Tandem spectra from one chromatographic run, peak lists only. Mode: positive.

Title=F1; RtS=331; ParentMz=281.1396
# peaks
  75.0448	466
  77.0389	777
  79.0590	799
  83.0824	533
  105.0712	466
  119.0865	577
  165.0461	710
  167.0389	555
  175.0455	466
  176.0347	511
  192.1115	466
  220.9293	644
  221.1547	821
  228.9822	488
  243.1373	621
  244.0632	999
  265.1420	866
  281.1417	511

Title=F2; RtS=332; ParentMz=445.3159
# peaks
  126.1262	525
  133.0636	312
  177.0383	325
  196.0278	374
  241.1384	350
  245.0997	350
  280.0249	412
  285.2328	312
  296.1296	425
  299.0866	449
  306.1536	350
  356.8891	312
  361.7390	350
  381.1646	337
  403.0616	537
  403.2483	325
  410.3310	699
  443.3395	999

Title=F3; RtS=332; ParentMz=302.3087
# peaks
  78.0537	42
  109.1036	106
  121.1021	39
  181.0584	42
  181.1051	61
  214.9915	49
  216.0643	42
  253.2728	39
  254.2833	154
  264.2737	72
  265.2693	43
  266.2871	66
  282.2829	860
  283.2892	281
  284.2947	666
  285.3040	182
  300.2943	61
  302.3080	999

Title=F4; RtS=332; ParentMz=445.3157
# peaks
  165.1288	82
  168.0660	85
  179.1334	91
  196.9907	85
  229.1150	73
  281.1407	73
  290.0332	76
  364.0932	73
  374.3049	70
  407.1436	73
  409.0581	76
  419.1793	82
  422.8838	73
  428.3608	149
  430.3654	94
  442.6993	73
  443.3503	70
  445.3167	999

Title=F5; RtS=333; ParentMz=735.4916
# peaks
  126.0160	83
  139.1100	74
  184.0748	70
  192.8779	74
  201.1088	77
  266.0918	83
  283.1624	83
  288.9176	74
  326.7979	104
  335.2001	77
  337.1090	77
  373.2135	74
  401.1202	92
  410.0119	74
  495.2451	74
  505.9056	89
  667.0612	74
  735.4908	999

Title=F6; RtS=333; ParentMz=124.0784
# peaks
  84.0452	783
  102.9707	999
  108.0461	567

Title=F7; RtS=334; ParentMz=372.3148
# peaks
  84.0828	83
  85.0285	267
  126.0549	86
  128.0683	83
  140.0682	80
  197.1389	89
  247.9356	117
  249.1970	74
  269.2402	98
  286.9141	83
  308.2963	77
  324.1785	77
  336.2909	89
  348.7316	148
  354.3095	111
  370.3519	111
  370.7818	114
  372.3138	999

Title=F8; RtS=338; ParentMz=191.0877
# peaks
  84.0883	60
  118.9744	64
  135.0469	57
  141.8362	38
  148.0891	73
  149.1331	55
  159.9550	51
  165.0706	66
  168.0023	46
  170.0261	64
  175.8925	80
  180.0199	51
  189.0716	133
  191.0869	999

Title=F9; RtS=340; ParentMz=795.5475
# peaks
  138.9995	21
  178.9959	17
  263.1343	25
  284.3021	19
  289.2825	23
  313.2748	19
  345.8238	19
  358.0637	19
  412.2264	19
  478.0960	21
  590.4670	18
  654.2798	19
  657.2702	35
  760.4719	19
  774.5611	25
  783.5226	18
  791.6002	42
  795.5488	999

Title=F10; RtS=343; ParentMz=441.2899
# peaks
  77.0241	58
  122.9399	58
  155.0139	112
  159.0086	72
  179.0127	74
  191.0386	69
  196.0979	72
  221.0896	92
  225.2299	63
  299.2645	999
  300.2660	220
  379.2168	63
  405.0270	63
  408.3198	65
  422.2523	69
  422.8084	60
  428.7745	78
  441.2962	87

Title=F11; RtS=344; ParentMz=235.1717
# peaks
  99.9874	52
  151.9366	57
  159.9115	35
  176.9854	61
  179.0880	59
  179.1091	126
  193.0996	70
  194.9882	65
  199.1329	44
  211.9671	52
  213.1017	57
  217.0674	41
  217.1088	39
  219.2102	41
  225.0666	50
  233.1489	59
  235.1704	999

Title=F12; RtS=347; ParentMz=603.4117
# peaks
  153.0963	54
  165.1474	58
  176.1379	68
  288.9169	63
  318.9735	54
  328.0262	58
  337.1083	77
  341.3004	79
  425.5025	75
  431.2509	65
  478.2206	56
  494.0771	75
  518.2728	54
  539.2729	72
  557.2954	144
  565.0288	135
  566.2051	61
  603.4089	999

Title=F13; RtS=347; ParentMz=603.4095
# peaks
  158.9901	86
  187.1740	84
  195.9339	63
  208.9690	79
  242.1479	65
  288.0842	63
  441.2763	74
  497.3786	65
  529.7415	67
  539.2720	91
  550.9835	72
  555.0481	72
  557.2783	79
  560.0149	81
  561.3802	102
  583.3832	65
  601.2200	67
  603.4142	999

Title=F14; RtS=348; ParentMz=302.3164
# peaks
  95.0895	131
  109.1019	81
  131.0758	106
  181.1060	72
  196.0997	81
  239.2459	109
  240.2783	134
  242.2465	87
  249.2664	81
  266.2778	159
  267.2890	274
  270.2844	75
  282.2675	109
  283.2480	90
  283.2933	87
  284.2998	999
  285.3003	209
  300.2946	106

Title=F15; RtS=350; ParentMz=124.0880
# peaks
  83.0609	20
  113.9617	22
  124.0885	999

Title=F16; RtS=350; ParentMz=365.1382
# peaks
  141.0900	61
  151.0988	81
  176.0391	94
  226.8738	65
  253.1101	71
  271.9504	61
  278.0842	94
  304.9088	81
  312.8887	113
  345.1722	65
  347.1352	78
  349.9975	52
  365.1397	999

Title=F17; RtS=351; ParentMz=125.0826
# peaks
  84.9620	975
  102.9714	999
  107.0630	512
  123.1667	780

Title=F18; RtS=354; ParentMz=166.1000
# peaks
  84.9618	135
  121.0264	73
  122.9888	82
  124.0885	949
  124.1206	115
  125.0841	123
  138.9934	82
  148.0816	53
  149.0038	76
  151.0102	82
  166.0967	999

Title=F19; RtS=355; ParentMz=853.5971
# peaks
  164.9389	53
  190.0384	38
  287.1266	38
  297.9350	34
  301.0398	34
  398.2184	37
  458.2058	41
  461.1648	35
  501.3609	39
  533.2461	35
  550.1292	34
  626.3292	38
  645.4194	35
  788.1102	34
  794.0926	38
  849.4153	44
  852.0806	51
  853.5894	999

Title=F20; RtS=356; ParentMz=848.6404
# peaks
  117.0908	641
  169.0229	254
  175.1329	254
  207.0598	283
  267.2792	292
  371.9846	236
  391.2462	245
  508.2637	236
  527.1307	273
  548.3130	283
  607.5692	302
  643.0346	264
  656.9875	273
  751.5035	302
  776.8615	264
  788.8245	236
  845.4974	236
  848.6317	999

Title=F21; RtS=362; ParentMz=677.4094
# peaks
  125.0989	88
  197.0226	112
  202.0173	108
  260.9528	91
  313.2798	88
  320.0132	95
  337.0930	102
  365.1386	227
  366.1436	180
  402.0807	112
  437.2174	132
  536.5289	125
  573.3621	91
  573.9072	98
  577.9843	98
  584.2700	95
  631.4174	234
  677.4189	999

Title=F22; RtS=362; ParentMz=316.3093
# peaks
  81.0684	73
  97.1030	57
  105.0355	78
  109.1042	80
  149.0601	999
  150.0614	56
  239.0101	37
  252.1710	37
  267.1646	49
  268.3035	130
  280.2980	41
  281.2997	78
  287.0542	42
  296.2986	40
  297.3084	47
  298.3106	396
  299.3170	90
  314.3056	148

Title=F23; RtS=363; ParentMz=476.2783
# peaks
  100.9900	63
  115.0811	63
  123.0263	90
  145.9998	110
  214.9169	90
  217.1117	70
  271.1048	59
  306.3190	59
  313.2768	126
  323.0741	56
  348.7935	63
  415.2323	156
  433.1932	72
  433.2373	543
  434.2416	97
  443.1935	59
  473.3752	59
  476.2801	999

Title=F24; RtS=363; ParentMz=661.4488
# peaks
  111.0413	71
  171.1171	71
  199.0125	66
  230.0479	63
  292.8690	55
  301.1569	114
  332.1825	63
  449.2082	66
  461.9240	71
  481.2117	77
  518.1255	74
  522.5422	69
  540.1531	79
  550.9723	66
  590.3367	79
  606.1315	58
  619.4012	95
  661.4575	999

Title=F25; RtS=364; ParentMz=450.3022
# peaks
  125.0072	116
  193.1098	88
  196.9959	101
  217.1738	85
  235.2393	126
  241.0805	85
  278.2876	179
  280.2655	85
  282.2779	113
  296.3125	107
  297.3087	223
  313.0061	101
  313.2777	591
  317.2939	122
  357.1808	101
  432.2873	97
  436.2895	308
  450.3040	999

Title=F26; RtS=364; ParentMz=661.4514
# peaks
  140.0687	108
  201.1709	91
  242.2906	82
  279.0319	71
  314.9783	82
  324.0892	77
  331.1968	88
  337.1083	133
  343.1660	79
  431.4426	108
  501.4453	77
  523.5120	88
  524.5310	82
  525.2728	77
  620.4091	102
  622.2797	74
  643.2722	150
  661.4487	999

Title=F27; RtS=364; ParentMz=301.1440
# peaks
  81.0727	78
  99.0452	50
  120.0857	72
  151.1099	60
  168.0657	43
  171.8639	61
  243.2888	43
  245.0766	182
  270.2805	88
  271.2921	47
  273.1741	61
  282.2773	49
  282.3121	61
  285.8290	50
  299.1355	45
  299.1581	58
  299.3145	70
  301.1412	999

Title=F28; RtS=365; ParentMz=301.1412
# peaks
  81.0716	175
  148.0155	83
  151.1502	92
  161.1438	80
  212.9545	83
  242.1509	95
  249.0996	101
  262.0757	117
  262.1013	68
  274.1028	71
  281.3017	89
  282.3204	215
  282.9375	80
  283.3189	227
  284.3306	83
  299.1540	80
  299.2347	98
  301.1440	999

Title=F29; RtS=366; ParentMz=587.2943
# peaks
  180.1006	195
  197.0688	68
  250.2732	62
  264.2640	68
  271.1469	74
  273.1577	64
  299.1420	999
  300.1413	101
  301.0843	95
  301.1552	479
  303.1754	222
  343.1684	119
  404.2095	82
  464.2191	288
  517.2407	68
  558.0176	62
  565.9727	90
  587.2862	129

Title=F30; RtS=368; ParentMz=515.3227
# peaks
  85.0274	84
  104.1072	246
  144.1071	68
  146.9805	118
  216.9885	92
  219.0231	65
  224.1325	84
  243.0324	73
  309.1250	86
  313.2690	128
  314.2773	65
  327.1261	86
  425.3153	78
  459.2547	539
  481.0629	84
  499.9891	78
  513.2930	102
  515.3210	999

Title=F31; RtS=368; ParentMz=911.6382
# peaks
  174.9759	74
  243.1266	65
  264.2742	87
  354.1977	65
  381.6646	74
  418.0577	127
  458.2899	102
  514.1848	152
  589.0948	71
  642.1812	84
  680.6508	71
  695.1069	102
  715.3904	90
  763.3863	78
  807.4937	84
  860.6248	90
  907.6006	71
  911.6498	999

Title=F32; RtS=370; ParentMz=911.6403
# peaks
  117.0929	71
  146.0565	54
  218.1093	45
  350.2581	45
  351.8214	60
  421.2107	49
  454.2837	49
  492.1774	49
  509.1490	52
  519.3228	52
  668.9622	56
  726.0132	50
  895.7402	73
  907.5223	47
  907.6665	50
  908.2630	54
  909.1944	60
  911.6369	999

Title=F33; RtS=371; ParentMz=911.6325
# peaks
  86.0958	77
  104.1104	204
  116.0053	111
  145.0097	100
  344.1464	69
  418.9273	100
  447.2102	66
  454.2545	63
  455.1655	63
  460.5082	79
  494.2567	74
  518.3237	66
  547.1080	69
  577.2820	63
  610.4584	71
  618.4766	79
  844.7899	71
  911.6268	999

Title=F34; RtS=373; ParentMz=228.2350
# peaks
  88.0761	64
  102.0925	99
  159.0078	70
  160.9494	58
  182.1212	58
  191.9420	75
  211.1384	67
  228.2343	999

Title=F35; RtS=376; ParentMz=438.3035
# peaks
  133.0678	74
  154.9926	54
  155.0084	72
  165.1601	59
  266.2858	261
  267.2985	65
  284.2980	191
  285.2980	65
  299.2614	144
  300.2245	63
  317.0648	52
  333.1798	61
  364.2587	94
  385.7793	55
  420.3027	52
  430.3025	59
  436.2904	98
  438.3023	999

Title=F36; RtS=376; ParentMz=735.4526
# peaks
  124.0872	87
  136.0415	84
  137.0481	84
  145.0901	81
  184.0777	193
  185.0688	84
  283.0516	128
  290.1501	103
  307.9186	84
  333.1367	78
  365.1453	93
  551.2863	78
  653.4490	78
  689.4583	205
  690.4606	109
  731.4410	78
  732.4805	81
  735.4572	999

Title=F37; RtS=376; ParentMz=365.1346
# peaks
  90.9831	91
  123.0412	74
  125.9870	80
  149.1103	56
  154.9497	82
  158.9597	71
  159.0117	47
  173.1243	62
  197.0159	165
  209.0107	71
  209.1450	94
  215.9959	59
  311.1956	47
  324.1089	94
  363.2700	59
  365.1362	999

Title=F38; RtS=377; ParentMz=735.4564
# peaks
  133.0832	107
  184.0694	100
  226.9555	100
  270.9901	93
  295.9679	96
  324.2487	93
  382.0269	86
  394.0941	86
  405.9583	134
  463.2192	107
  496.3532	100
  571.1638	93
  628.9389	90
  631.4107	114
  731.5181	103
  732.5486	282
  733.4977	179
  735.4559	999

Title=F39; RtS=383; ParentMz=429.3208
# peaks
  104.0083	52
  126.0536	56
  133.0679	50
  165.0876	64
  185.1244	42
  243.1959	44
  244.9333	48
  254.2469	54
  283.0696	58
  310.3136	44
  360.9805	48
  375.2216	48
  391.3171	42
  407.0826	52
  409.0533	42
  427.2671	46
  427.3596	72
  429.3232	999

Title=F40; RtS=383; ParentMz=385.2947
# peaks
  111.0115	57
  134.0246	66
  135.1168	121
  174.8792	60
  276.0852	75
  296.9482	55
  303.1867	70
  310.6680	66
  324.2708	57
  328.1177	60
  363.1294	68
  367.3358	57
  369.3589	66
  375.2403	68
  377.2368	64
  383.2686	107
  383.3144	87
  385.2960	999

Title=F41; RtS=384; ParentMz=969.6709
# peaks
  87.9788	53
  175.1396	61
  269.2218	53
  337.1029	91
  361.1723	74
  460.1280	55
  525.3807	61
  625.2256	70
  791.3324	53
  808.9875	59
  815.3334	55
  868.9885	70
  899.3156	65
  917.5472	59
  935.3881	53
  966.0756	55
  967.1586	70
  969.6718	999

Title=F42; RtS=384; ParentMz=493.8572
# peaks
  95.0497	87
  104.1079	333
  115.0769	53
  117.0963	63
  125.0082	111
  136.0529	66
  184.0759	999
  191.1283	58
  202.1111	66
  215.1492	100
  220.9358	71
  222.9804	98
  312.2592	69
  337.0466	95
  373.1944	61
  412.9280	61
  473.2906	95
  491.3493	69

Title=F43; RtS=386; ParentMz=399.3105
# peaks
  85.0287	710
  86.0328	173
  117.9967	139
  124.0826	173
  136.0110	139
  166.0918	156
  177.0908	127
  185.0007	121
  197.0073	127
  226.0128	133
  235.1054	121
  309.1922	133
  311.9712	133
  342.2719	133
  368.0052	139
  384.3503	162
  397.3044	225
  399.3086	999

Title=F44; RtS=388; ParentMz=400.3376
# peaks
  85.0269	770
  86.0330	500
  123.1163	541
  126.0986	562
  128.1107	666
  144.0968	562
  191.1424	583
  209.1138	500
  287.1873	645
  318.0946	791
  341.2102	562
  357.2240	437
  358.1584	541
  376.9927	520
  384.2508	708
  398.2552	500
  398.2964	999
  398.3219	874

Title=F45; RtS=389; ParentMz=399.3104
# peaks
  75.0456	51
  85.0287	184
  157.0374	37
  169.1049	37
  219.0047	39
  243.2907	42
  250.9525	44
  257.1372	44
  274.1193	50
  316.8072	37
  328.9844	50
  341.2710	62
  347.0147	72
  348.3018	33
  355.2123	53
  363.3052	34
  381.2582	39
  399.3094	999

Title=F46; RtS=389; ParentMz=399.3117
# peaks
  82.9474	47
  85.0297	259
  95.0820	52
  144.0972	56
  148.0848	45
  164.9221	58
  181.1185	45
  239.1336	67
  289.0961	58
  311.3228	77
  336.0725	60
  338.1153	51
  341.2331	41
  355.2316	69
  357.2125	60
  379.3277	52
  381.3230	54
  399.3088	999

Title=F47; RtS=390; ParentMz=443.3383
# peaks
  121.0632	68
  165.0937	194
  166.0776	59
  166.0948	64
  194.9034	66
  242.9143	92
  301.1583	61
  315.9608	68
  316.9940	59
  317.2014	57
  362.1286	61
  380.0936	64
  393.6855	73
  421.7495	57
  437.0646	85
  440.4478	59
  441.3225	80
  443.3348	999

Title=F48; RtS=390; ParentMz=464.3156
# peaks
  113.1343	75
  136.0050	78
  148.0402	106
  149.1318	78
  155.0111	282
  156.0394	72
  165.0923	153
  231.1440	93
  243.0535	111
  292.2982	282
  321.0828	88
  327.2924	254
  380.0850	78
  406.3376	83
  447.3777	85
  461.2802	93
  461.3339	124
  464.3181	999

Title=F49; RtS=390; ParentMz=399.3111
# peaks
  85.0291	236
  86.0356	53
  144.0997	59
  158.9914	50
  170.9132	48
  224.0578	31
  240.2368	28
  253.1073	31
  283.2572	40
  292.8410	45
  295.1592	38
  340.1128	38
  379.3309	43
  388.0046	29
  390.7031	31
  391.4534	29
  397.2642	38
  399.3094	999

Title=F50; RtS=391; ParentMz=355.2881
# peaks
  86.0926	57
  87.9732	41
  109.0491	46
  130.0902	45
  149.0110	58
  149.1078	86
  149.1267	36
  151.1190	62
  190.0882	46
  220.9326	36
  277.0991	62
  283.1773	36
  288.9397	50
  294.1043	43
  308.2890	39
  331.3095	58
  353.0775	41
  355.2839	999

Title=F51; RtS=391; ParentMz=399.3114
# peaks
  85.0300	463
  116.0047	39
  120.0651	42
  138.0683	62
  141.1263	45
  229.0945	39
  251.9089	39
  278.0877	47
  296.9408	53
  335.2153	39
  337.1165	74
  337.1628	50
  341.2611	80
  343.2297	48
  363.3369	44
  397.2819	41
  397.3146	65
  399.3105	999

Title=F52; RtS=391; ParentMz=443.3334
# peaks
  99.0931	43
  104.0431	43
  152.9645	42
  165.0937	181
  184.0679	51
  229.1415	45
  231.1099	40
  254.1064	36
  276.9501	54
  284.3035	37
  288.8077	36
  311.8948	40
  313.9471	46
  407.3416	39
  423.2516	37
  441.2108	43
  441.3172	85
  443.3395	999

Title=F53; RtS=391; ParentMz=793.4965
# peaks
  184.0750	98
  245.0398	55
  319.9352	64
  327.1758	77
  328.1194	55
  353.1447	53
  373.2680	60
  538.5305	72
  647.4056	51
  668.8418	51
  689.4424	102
  723.3388	60
  747.3754	55
  747.4857	85
  773.5583	55
  780.3961	53
  790.3519	81
  793.4983	999

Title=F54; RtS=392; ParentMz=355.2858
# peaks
  77.0083	71
  121.9294	41
  141.0887	47
  159.1038	53
  161.1048	60
  179.1047	53
  184.0764	43
  208.1167	41
  230.1474	49
  233.1239	45
  258.1514	94
  274.0398	64
  310.2935	45
  313.3246	71
  331.3102	137
  332.1978	51
  332.2676	64
  355.2840	999

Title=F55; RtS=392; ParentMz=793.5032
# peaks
  184.0763	144
  185.0731	97
  313.2723	84
  423.9814	121
  520.7444	84
  538.5295	107
  554.3682	104
  592.3632	87
  672.8152	87
  689.4399	80
  747.4785	205
  747.5258	80
  749.9601	94
  776.2804	80
  789.0112	80
  789.5566	87
  790.6080	168
  793.4991	999

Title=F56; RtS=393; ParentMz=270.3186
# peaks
  85.0999	16
  113.1338	9
  127.0256	8
  136.0630	9
  142.1242	7
  156.9458	7
  177.1687	7
  196.1435	9
  214.2457	8
  227.1267	9
  230.9265	7
  233.0812	7
  244.0644	9
  249.2263	7
  251.2011	12
  252.1420	7
  268.7631	7
  270.3169	999

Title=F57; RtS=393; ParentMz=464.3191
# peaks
  83.0875	75
  165.0864	204
  166.0982	75
  172.0355	75
  205.1243	59
  283.1761	91
  292.2984	188
  293.3087	138
  294.3153	52
  296.3135	86
  310.3185	79
  323.2373	52
  327.2986	72
  329.1610	54
  390.2856	57
  417.2211	61
  418.2410	70
  464.3175	999

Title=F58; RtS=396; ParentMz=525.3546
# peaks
  88.0380	127
  117.0932	139
  133.0882	130
  136.9318	92
  184.0759	124
  245.0965	98
  339.2894	98
  341.3132	230
  342.3083	106
  386.1485	106
  421.2759	98
  490.2140	95
  509.4149	367
  522.3141	109
  522.3629	157
  522.8554	133
  523.2512	92
  525.3578	999

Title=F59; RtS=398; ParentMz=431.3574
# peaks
  149.1423	126
  151.0764	999
  157.0989	85
  163.1441	76
  165.0932	82
  177.0927	76
  178.0078	82
  179.9889	101
  190.9589	76
  200.0773	98
  221.1225	85
  226.9537	247
  232.0304	82
  251.1489	95
  363.8636	85
  413.3533	107
  429.2856	120
  431.3535	417

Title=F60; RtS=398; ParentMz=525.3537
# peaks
  101.0958	79
  117.0908	119
  133.0885	81
  152.0573	53
  175.1326	71
  186.1180	48
  209.0503	45
  327.1069	50
  327.2063	52
  339.2910	116
  341.1956	55
  341.3055	192
  365.3262	69
  426.1931	48
  458.4173	81
  522.3721	52
  523.3400	50
  525.3562	999

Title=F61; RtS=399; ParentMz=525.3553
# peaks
  88.0409	76
  106.0472	62
  117.0841	74
  127.1531	63
  168.0409	159
  236.0522	57
  327.1905	77
  337.1145	57
  339.2863	101
  341.3050	180
  421.2774	80
  508.2810	55
  508.3293	55
  509.4149	183
  510.4363	62
  514.4303	66
  522.3638	147
  525.3571	999

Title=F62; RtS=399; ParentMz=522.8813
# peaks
  79.0519	581
  81.0699	599
  104.1067	581
  151.0125	836
  168.0372	999
  175.1382	636
  210.9677	509
  229.1411	599
  261.9623	545
  273.1915	654
  341.3016	818
  355.2220	636
  377.2754	509
  386.0631	581
  441.2360	636
  453.0089	527
  511.9016	581
  514.8745	854

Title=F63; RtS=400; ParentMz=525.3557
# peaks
  104.1082	108
  118.0957	105
  130.0543	82
  133.0822	130
  168.0354	86
  178.1181	95
  184.0083	95
  250.9485	92
  327.1995	317
  337.0973	86
  341.3058	358
  342.3114	124
  352.3046	89
  354.3012	89
  509.4208	152
  522.3479	114
  523.3735	127
  525.3549	999

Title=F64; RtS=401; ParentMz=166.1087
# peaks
  84.0851	86
  84.9645	100
  121.0776	58
  124.0885	999
  125.0839	75
  126.0909	86
  144.0009	47
  148.0689	61
  162.0135	58

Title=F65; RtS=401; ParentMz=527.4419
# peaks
  84.0832	115
  85.1038	162
  87.0438	123
  89.0620	263
  107.0688	92
  133.0851	313
  155.0133	92
  177.1131	185
  184.0762	193
  221.1077	120
  327.2029	999
  328.2065	171
  341.3060	224
  342.3102	129
  421.2785	106
  464.5045	126
  509.4007	355
  525.3528	246

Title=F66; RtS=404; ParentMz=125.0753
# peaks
  80.0512	999
  83.0634	963
  84.0578	856

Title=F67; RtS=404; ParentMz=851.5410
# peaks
  87.0446	82
  117.0962	87
  175.1200	63
  248.1523	80
  315.1805	68
  320.2163	65
  323.1893	75
  377.2656	145
  378.2734	101
  441.2027	65
  541.2240	72
  748.4972	63
  790.1501	65
  805.5167	94
  805.5669	136
  847.6003	168
  849.5961	80
  851.5475	999

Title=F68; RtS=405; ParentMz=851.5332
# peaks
  87.0479	99
  106.9640	46
  184.0759	46
  195.9714	53
  237.1903	62
  241.9670	58
  251.9907	67
  337.2282	44
  437.2107	48
  525.2921	51
  690.4436	42
  711.7493	44
  806.5278	72
  808.5675	44
  847.5978	115
  849.1576	42
  849.6009	44
  851.5399	999

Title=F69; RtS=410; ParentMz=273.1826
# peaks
  80.9473	38
  97.0807	60
  130.9354	47
  142.9513	47
  183.0845	54
  187.0980	47
  191.0630	52
  195.1389	38
  212.2013	42
  213.2201	38
  220.0260	42
  229.2224	69
  230.2222	135
  231.1446	38
  244.1551	57
  251.1526	40
  271.2857	42
  273.1834	999

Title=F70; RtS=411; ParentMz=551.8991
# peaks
  80.9486	184
  81.0306	208
  81.0606	270
  117.0914	999
  143.9836	245
  146.1118	239
  157.1092	190
  175.1376	362
  177.9895	184
  181.0829	208
  186.1214	190
  204.0781	190
  215.1447	313
  233.1815	454
  273.1890	190
  280.9138	257
  291.2191	245
  515.2766	190

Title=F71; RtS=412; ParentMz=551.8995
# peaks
  89.0613	411
  117.0854	367
  119.0536	411
  155.9669	411
  175.1349	676
  186.1287	999
  215.1452	455
  233.1805	382
  249.2608	514
  308.2370	573
  311.2617	426
  320.6761	382
  419.2640	411
  429.2838	382
  496.2498	411
  515.0184	808
  549.2068	543
  551.8983	441

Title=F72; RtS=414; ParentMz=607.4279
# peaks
  85.0290	37
  113.0278	39
  165.0681	68
  165.0927	999
  166.0934	90
  204.0017	40
  243.1474	52
  274.0935	39
  336.9239	42
  430.3875	53
  431.3935	359
  432.4040	111
  461.2859	40
  485.1642	44
  526.3434	44
  604.4202	44
  605.3261	42
  605.4283	132

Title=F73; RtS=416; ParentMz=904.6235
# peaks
  87.0450	710
  145.0769	413
  167.9810	172
  211.0433	179
  273.1755	165
  377.1767	207
  522.9102	200
  531.2609	179
  578.9105	172
  645.4073	165
  670.3187	179
  727.2119	179
  765.5422	200
  806.4183	172
  825.9565	172
  863.5956	276
  864.3976	179
  904.6258	999

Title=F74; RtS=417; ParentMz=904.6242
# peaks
  87.0449	999
  203.1293	303
  230.9030	124
  234.0302	179
  253.0733	154
  310.2482	189
  315.2941	139
  337.1127	139
  354.2555	119
  426.1053	134
  631.4969	144
  676.1104	119
  728.7609	124
  805.5270	154
  863.5786	209
  883.6160	159
  901.4560	129
  904.6212	681

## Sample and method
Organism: Homo sapiens
Instrument: impact
Sample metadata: extract: ethanol-water (9:1); material: feces; clinical group: healthy; method: C18 reverse phase, ESI positive, Maxis Impact HD; time: day 6
Dataset: Malawi Legume Study
